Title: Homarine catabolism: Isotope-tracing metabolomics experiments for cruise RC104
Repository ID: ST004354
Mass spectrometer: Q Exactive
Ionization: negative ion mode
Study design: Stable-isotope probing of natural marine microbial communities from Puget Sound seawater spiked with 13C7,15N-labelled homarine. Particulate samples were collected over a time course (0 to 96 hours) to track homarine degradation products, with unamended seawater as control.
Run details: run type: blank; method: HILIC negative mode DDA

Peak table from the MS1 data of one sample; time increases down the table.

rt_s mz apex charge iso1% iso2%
558 190.9740 2.5e4 - - -
558 141.9652 1.4e4 - - -
558 206.1622 1.3e4 - - -
558 336.3267 1.3e4 - - -
559 165.8933 4.4e4 - - -
559 94.9124 3.2e4 - - -
559 173.0824 2.1e4 - - -
559 169.0973 1.9e4 - - -
559 192.9717 1.7e4 - - -
559 310.6738 1.2e4 - - -
560 255.7352 4.0e4 - - -
560 285.7073 2.0e4 - - -
560 66.0084 1.6e4 - - -
560 256.7348 1.5e4 - - -
560 129.0544 1.4e4 - - -
562 212.0942 7.4e4 - - -
562 258.7326 3.1e4 - - -
562 239.7599 3.1e4 - - -
562 296.6886 2.8e4 - - -
562 61.0260 1.4e4 - - -
563 252.7360 7.2e4 - - -
563 241.7573 6.0e4 - - -
563 243.7547 4.2e4 - - -
563 248.7405 3.4e4 - - -
563 116.0241 2.3e4 - - -
563 254.7336 1.5e4 - - -
563 117.0188 1.4e4 - - -
563 94.9629 1.3e4 - - -
563 172.9568 1.1e4 - - -
564 91.0207 5.7e4 - - -
564 208.7856 3.9e4 - - -
564 261.7288 3.9e4 - - -
564 123.9008 2.6e4 - - -
564 94.9916 1.6e4 - - -
566 176.8163 7.0e4 - - -
566 206.7884 6.9e4 - - -
566 260.7301 3.3e4 - - -
566 180.8125 2.9e4 - - -
566 136.8616 2.9e4 - - -
566 262.7277 2.8e4 - - -
566 199.1694 2.0e4 - - -
566 161.0456 1.5e4 - - -
566 158.9552 1.2e4 - - -
567 159.0663 3.2e4 - - -
567 154.8744 2.8e4 - - -
567 129.0908 2.1e4 - - -
567 113.0343 1.5e4 - - -
567 96.0077 1.0e4 - - -
568 228.8768 4.8e4 - - -
568 226.8790 4.2e4 - - -
568 132.9512 2.1e4 - - -
568 300.6841 1.4e4 - - -
569 204.7907 5.8e4 - - -
569 150.9493 3.7e4 - - -
569 180.8118 3.5e4 - - -
569 140.8713 3.2e4 - - -
569 216.7800 2.6e4 - - -
569 152.9466 2.2e4 - - -
569 162.8398 1.8e4 - - -
571 96.9760 7.2e4 - - -
571 156.8723 3.0e4 - - -
571 96.9205 1.3e4 - - -
572 213.7832 7.8e4 - - -
572 141.0002 6.3e4 - - -
572 211.7857 5.3e4 - - -
572 215.7805 4.2e4 - - -
572 201.8013 3.7e4 - - -
572 121.0282 3.0e4 - - -
572 137.8906 1.8e4 - - -
572 207.8982 1.3e4 - - -
572 182.8096 1.3e4 - - -
572 203.9019 1.2e4 - - -
573 199.8597 6.8e4 - - -
573 252.7390 2.1e4 - - -
573 228.0693 1.7e4 - - -
573 63.9912 1.6e4 - - -
573 217.7782 1.3e4 - - -
574 203.8548 4.3e4 - - -
574 166.9270 1.7e4 - - -
574 245.8076 1.6e4 - - -
574 264.7361 1.5e4 - - -
574 218.7777 1.2e4 - - -
574 196.0639 1.1e4 - - -
575 216.7904 3.3e4 - - -
575 151.9501 1.4e4 - - -
575 128.0341 1.2e4 - - -
577 138.8744 6.3e4 - - -
577 155.8645 3.0e4 - - -
577 214.7824 2.2e4 - - -
577 208.7886 2.2e4 - - -
577 116.8921 1.9e4 - - -
577 183.9263 1.4e4 - - -
578 184.8931 1.5e4 - - -
578 227.2009 1.2e4 - - -
579 96.9206 3.5e4 - - -
579 164.8382 3.2e4 - - -
579 206.7912 1.8e4 - - -
579 168.8836 1.8e4 - - -
581 220.7859 4.7e4 - - -
581 98.9726 3.1e4 - - -
581 222.7835 1.7e4 - - -
582 136.8763 7.8e4 - - -
582 180.8586 2.3e4 - - -
582 174.8270 1.6e4 - - -
582 101.0343 1.4e4 - - -
583 138.8744 6.9e4 - - -
583 218.7883 5.9e4 - - -
583 158.8455 2.2e4 - - -
583 118.9504 1.9e4 - - -
584 178.8329 4.7e4 - - -
584 74.9606 3.6e4 - - -
584 193.8148 1.7e4 - - -
584 177.8591 1.5e4 - - -
585 212.1320 2.3e4 - - -
585 332.9156 1.7e4 - - -
587 135.8936 4.5e4 - - -
587 166.8335 2.5e4 - - -
587 132.8989 2.5e4 - - -
587 108.0554 2.1e4 - - -
587 94.9125 1.9e4 - - -
587 134.0711 1.5e4 - - -
587 190.8160 1.4e4 - - -
587 270.7588 1.3e4 - - -
587 118.8892 1.3e4 - - -
587 174.8600 1.1e4 - - -
588 166.8342 2.5e4 - - -
589 173.8414 3.4e4 - - -
589 171.8296 3.3e4 - - -
589 114.8942 2.7e4 - - -
589 116.8922 2.4e4 - - -
589 96.9104 2.2e4 - - -
589 228.8056 1.6e4 - - -
589 163.8383 1.1e4 - - -
589 96.7223 1.1e4 - - -
591 96.9207 5.3e4 - - -
591 163.0615 4.4e4 - - -
591 172.0273 2.4e4 - - -
591 90.0084 2.1e4 - - -
591 76.9867 2.0e4 - - -
591 177.0772 1.9e4 - - -
591 119.0238 1.9e4 - - -
591 98.0346 1.3e4 - - -
591 100.0024 1.3e4 - - -
591 138.0297 1.2e4 - - -
592 65.0132 7.2e4 - - -
592 136.0504 6.7e4 - - -
592 130.0398 6.7e4 - - -
592 148.0505 6.6e4 - - -
592 120.0554 6.3e4 - - -
592 134.0347 6.1e4 - - -
592 121.0507 5.8e4 - - -
592 105.0444 5.6e4 - - -
592 68.0128 5.6e4 - - -
592 208.9339 5.6e4 - - -
592 122.0347 5.5e4 - - -
592 171.0666 5.0e4 - - -
592 110.0346 4.8e4 - - -
592 159.0664 4.8e4 - - -
592 118.0397 4.8e4 - - -
592 107.0237 4.5e4 - - -
592 157.0509 4.2e4 - - -
592 124.0504 3.9e4 - - -
592 93.0081 3.2e4 - - -
592 66.0084 3.2e4 - - -
592 111.0186 2.8e4 - - -
592 65.9972 2.7e4 - - -
592 97.0393 2.6e4 - - -
592 121.0394 2.5e4 - - -
592 108.0190 2.5e4 - - -
592 125.0344 2.4e4 - - -
592 314.9049 2.0e4 - - -
592 84.0190 2.0e4 - - -
592 174.8277 1.8e4 - - -
592 140.0454 1.8e4 - - -
592 116.0241 1.5e4 - - -
592 311.9117 1.4e4 - - -
592 104.0240 1.1e4 - - -
592 158.0460 1.0e4 - - -
593 175.0616 4.0e4 - - -
593 211.2786 3.1e4 - - -
593 162.0661 3.0e4 - - -
593 146.0712 2.9e4 - - -
593 189.0772 2.1e4 - - -
593 152.0454 1.7e4 - - -
593 187.0616 1.5e4 - - -
593 160.0273 1.3e4 - - -
593 166.0610 1.1e4 - - -
593 188.8181 1.0e4 - - -
594 164.8384 6.4e4 - - -
594 171.8310 5.5e4 - - -
594 224.8113 4.4e4 - - -
594 61.0364 2.9e4 - - -
594 196.0640 1.7e4 - - -
594 152.8826 1.4e4 - - -
595 96.9207 6.1e4 - - -
595 312.9079 4.7e4 - - -
595 61.0360 4.2e4 - - -
595 213.9009 1.0e4 - - -
596 246.0567 7.6e4 - - -
596 170.9127 3.7e4 - - -
